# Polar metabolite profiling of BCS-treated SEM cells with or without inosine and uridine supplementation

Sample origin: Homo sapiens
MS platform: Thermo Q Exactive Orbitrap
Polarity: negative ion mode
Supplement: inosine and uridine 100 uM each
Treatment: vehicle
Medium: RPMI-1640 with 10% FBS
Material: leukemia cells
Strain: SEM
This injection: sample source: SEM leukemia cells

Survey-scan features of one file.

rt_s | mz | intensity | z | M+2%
381 | 461.074 | 4.1e6 | 1 | -
381 | 111.010 | 3.0e6 | - | -
381 | 423.058 | 2.2e6 | 1 | -
382 | 191.021 | 4.9e7 | 1 | -
382 | 261.061 | 4.6e7 | 1 | 2
382 | 129.021 | 3.1e7 | 1 | 1
382 | 105.020 | 1.6e7 | 1 | 1
382 | 383.047 | 1.3e7 | 1 | 4
382 | 305.032 | 7.8e6 | 1 | 2
382 | 219.032 | 2.5e6 | 1 | -
382 | 303.036 | 2.4e6 | - | -
382 | 190.095 | 2.3e6 | - | -
382 | 180.068 | 2.3e6 | 1 | -
382 | 259.046 | 2.2e6 | 1 | 15
382 | 304.036 | 2.2e6 | - | -
383 | 171.031 | 9.4e6 | 1 | -
383 | 206.031 | 6.9e6 | 1 | 2
383 | 130.016 | 3.2e6 | 1 | -
385 | 323.062 | 5.1e6 | 1 | 4
385 | 406.043 | 3.9e6 | 1 | -
385 | 135.031 | 2.9e6 | - | -
394 | 257.981 | 1.2e8 | 1 | 10
394 | 138.987 | 1.7e7 | 1 | 4
394 | 790.941 | 1.2e7 | 1 | 21
394 | 229.987 | 1.1e7 | 1 | 8
394 | 152.990 | 1.0e7 | 1 | 6
394 | 169.993 | 7.1e6 | - | -
394 | 350.975 | 6.0e6 | 1 | 10
394 | 422.996 | 5.1e6 | 1 | 5
394 | 379.007 | 4.2e6 | - | -
394 | 308.981 | 3.3e6 | - | -
394 | 426.937 | 2.7e6 | 1 | -
394 | 226.018 | 2.6e6 | - | -
394 | 273.976 | 2.6e6 | - | -
394 | 275.979 | 2.4e6 | - | -
394 | 122.992 | 2.3e6 | - | -
394 | 110.992 | 2.3e6 | - | -
394 | 260.993 | 2.0e6 | 1 | -
394 | 303.974 | 1.9e6 | - | -
396 | 130.016 | 6.8e6 | 1 | -
398 | 409.043 | 2.5e6 | 1 | -
404 | 135.031 | 1.8e7 | - | -
404 | 395.063 | 1.8e6 | 1 | -
405 | 87.009 | 1.9e6 | - | -
407 | 195.052 | 9.3e6 | 1 | -
407 | 94.981 | 2.4e6 | - | -
408 | 105.020 | 2.2e6 | - | -
409 | 367.069 | 3.2e6 | 1 | 3
409 | 339.074 | 3.2e6 | 1 | -
410 | 245.043 | 5.1e6 | - | -
414 | 309.063 | 5.9e6 | 1 | -
415 | 165.041 | 2.3e7 | 1 | -
415 | 75.009 | 2.3e6 | - | -
416 | 320.998 | 2.9e6 | 1 | 10
417 | 135.031 | 2.0e8 | 1 | 1
417 | 103.004 | 5.3e7 | 1 | 1
417 | 136.034 | 8.9e6 | 1 | -
417 | 337.058 | 6.1e6 | 1 | -
418 | 327.057 | 5.4e6 | 1 | 4
418 | 87.009 | 1.7e6 | - | -
419 | 163.026 | 2.0e8 | 1 | 1
419 | 279.053 | 4.4e7 | 1 | -
419 | 278.056 | 1.1e7 | - | -
419 | 355.052 | 2.9e6 | 1 | -
419 | 75.009 | 2.2e6 | - | -
420 | 307.048 | 8.1e7 | 1 | 2
420 | 335.043 | 6.4e7 | 1 | 3
420 | 306.052 | 2.0e7 | - | -
420 | 334.047 | 1.6e7 | - | -
420 | 173.010 | 1.2e7 | - | -
420 | 263.058 | 2.0e6 | 1 | -
420 | 341.018 | 1.9e6 | 1 | -
426 | 130.016 | 3.3e6 | - | -
427 | 88.040 | 1.8e6 | - | -
430 | 174.042 | 4.1e6 | 1 | -
431 | 190.037 | 9.7e6 | 1 | -
431 | 94.981 | 2.9e6 | - | -
433 | 87.009 | 2.7e6 | - | -
434 | 365.993 | 5.3e6 | - | -
436 | 381.048 | 2.1e6 | 1 | -
437 | 351.038 | 1.8e6 | - | -
438 | 87.009 | 3.3e6 | - | -
439 | 94.981 | 2.8e6 | - | -
439 | 144.008 | 2.7e6 | - | -
439 | 353.053 | 1.7e6 | - | -
445 | 87.009 | 4.1e6 | - | -
446 | 71.014 | 1.9e6 | - | -
447 | 317.032 | 1.7e6 | 1 | -
447 | 281.051 | 1.7e6 | 1 | -
448 | 309.046 | 8.3e6 | 1 | 3
452 | 87.009 | 6.3e6 | - | -
453 | 363.038 | 7.4e6 | 1 | 3
453 | 99.009 | 3.3e6 | - | -
453 | 71.014 | 3.0e6 | - | -
453 | 362.041 | 2.4e6 | - | -
454 | 291.036 | 1.2e7 | 1 | -
455 | 242.080 | 2.4e6 | 1 | -
455 | 145.007 | 1.6e6 | - | -
456 | 145.020 | 4.3e6 | - | -
457 | 143.000 | 7.8e6 | - | -
457 | 145.009 | 5.1e6 | - | -
457 | 337.041 | 4.3e6 | 1 | -
457 | 214.997 | 3.5e6 | 1 | 30
457 | 292.072 | 2.6e6 | 1 | 32
457 | 145.023 | 1.9e6 | - | -
457 | 175.017 | 1.7e6 | - | -
459 | 180.992 | 6.5e6 | 1 | -
460 | 145.015 | 6.9e8 | 1 | 1
460 | 337.058 | 1.0e7 | 1 | -
460 | 71.014 | 3.8e6 | 1 | -
460 | 231.051 | 3.4e6 | 1 | -
460 | 336.062 | 2.5e6 | - | -
460 | 319.048 | 2.3e6 | 1 | 73
461 | 115.005 | 2.4e7 | 1 | -
461 | 143.000 | 1.0e7 | - | -
461 | 306.985 | 7.7e6 | 1 | -
461 | 396.960 | 7.7e6 | 1 | -
461 | 195.052 | 5.3e6 | 1 | -
461 | 257.981 | 5.1e6 | - | -
461 | 208.986 | 4.8e6 | 1 | 34
461 | 323.062 | 3.5e6 | 1 | -
461 | 161.010 | 2.8e6 | - | -
461 | 197.809 | 2.1e6 | - | -
461 | 195.811 | 1.6e6 | - | -
462 | 226.997 | 2.6e7 | 1 | 33
462 | 309.063 | 5.4e6 | 1 | 81
462 | 99.009 | 4.9e6 | 1 | -
462 | 182.989 | 2.5e6 | - | -
462 | 364.057 | 2.5e6 | - | -
462 | 226.013 | 1.7e6 | - | -
463 | 165.042 | 1.4e8 | 1 | 1
463 | 365.053 | 9.5e6 | - | -
463 | 175.018 | 2.4e6 | - | -
464 | 339.074 | 1.5e7 | 1 | 15
464 | 96.970 | 4.6e6 | - | -
464 | 338.078 | 3.7e6 | - | -
464 | 98.967 | 2.1e6 | - | -
468 | 331.072 | 4.1e6 | 1 | 6
470 | 349.058 | 4.2e6 | 1 | -
471 | 265.056 | 4.3e6 | 1 | -
472 | 168.014 | 1.9e6 | - | -
476 | 145.063 | 4.7e6 | - | -
478 | 435.078 | 3.3e6 | - | -
478 | 169.015 | 2.5e6 | 1 | -
479 | 347.043 | 2.6e6 | 1 | -
480 | 145.063 | 1.4e7 | 1 | -
482 | 393.048 | 2.9e6 | - | -
482 | 175.088 | 2.3e6 | - | -
483 | 375.037 | 1.2e7 | 1 | 2
483 | 245.030 | 5.6e6 | 1 | -
483 | 249.025 | 2.8e6 | - | -
484 | 838.140 | 1.7e6 | - | -
485 | 87.009 | 1.8e7 | - | -
485 | 101.025 | 4.7e6 | - | -
485 | 192.024 | 2.4e6 | - | -
485 | 86.000 | 2.1e6 | - | -
486 | 124.009 | 2.7e7 | 1 | 5
486 | 119.036 | 4.0e6 | - | -
487 | 175.010 | 4.8e6 | - | -
487 | 368.055 | 3.1e6 | - | -
487 | 86.001 | 2.9e6 | - | -
488 | 359.043 | 4.7e7 | - | -
488 | 175.016 | 2.6e7 | 1 | -
488 | 300.039 | 1.5e7 | 1 | -
488 | 361.047 | 1.8e6 | - | -
490 | 174.018 | 1.3e7 | - | -
490 | 358.046 | 1.2e7 | - | -
491 | 174.963 | 1.2e7 | - | -
491 | 175.038 | 8.4e6 | - | -
491 | 211.002 | 2.1e6 | - | -
492 | 175.018 | 3.9e7 | 1 | -
492 | 175.011 | 6.9e6 | - | -
492 | 391.032 | 4.3e6 | 1 | -
493 | 352.060 | 2.0e7 | - | -
493 | 112.989 | 5.0e6 | - | -
494 | 177.030 | 6.3e7 | - | -
494 | 87.009 | 3.2e7 | - | -
494 | 174.965 | 9.7e6 | - | -
494 | 71.014 | 5.9e6 | - | -
494 | 175.044 | 4.5e6 | - | -
495 | 115.005 | 1.2e8 | 1 | 1
495 | 213.982 | 7.6e6 | - | -
495 | 175.085 | 7.4e6 | - | -
495 | 375.003 | 2.4e6 | - | -
495 | 173.925 | 2.2e6 | - | -
495 | 176.137 | 2.2e6 | - | -
496 | 175.034 | 4.2e7 | - | -
496 | 360.046 | 6.4e6 | - | -
498 | 175.013 | 7.2e6 | - | -
498 | 198.991 | 3.8e6 | - | -
498 | 253.002 | 2.8e6 | - | -
498 | 169.993 | 2.7e6 | - | -
499 | 111.010 | 4.6e6 | - | -
500 | 175.026 | 5.2e9 | 1 | -
500 | 113.026 | 8.7e6 | - | -
500 | 178.033 | 4.8e6 | - | -
501 | 373.039 | 1.1e7 | - | -
501 | 71.014 | 5.3e6 | - | -
501 | 131.036 | 1.9e6 | - | -
502 | 351.057 | 1.5e8 | - | -
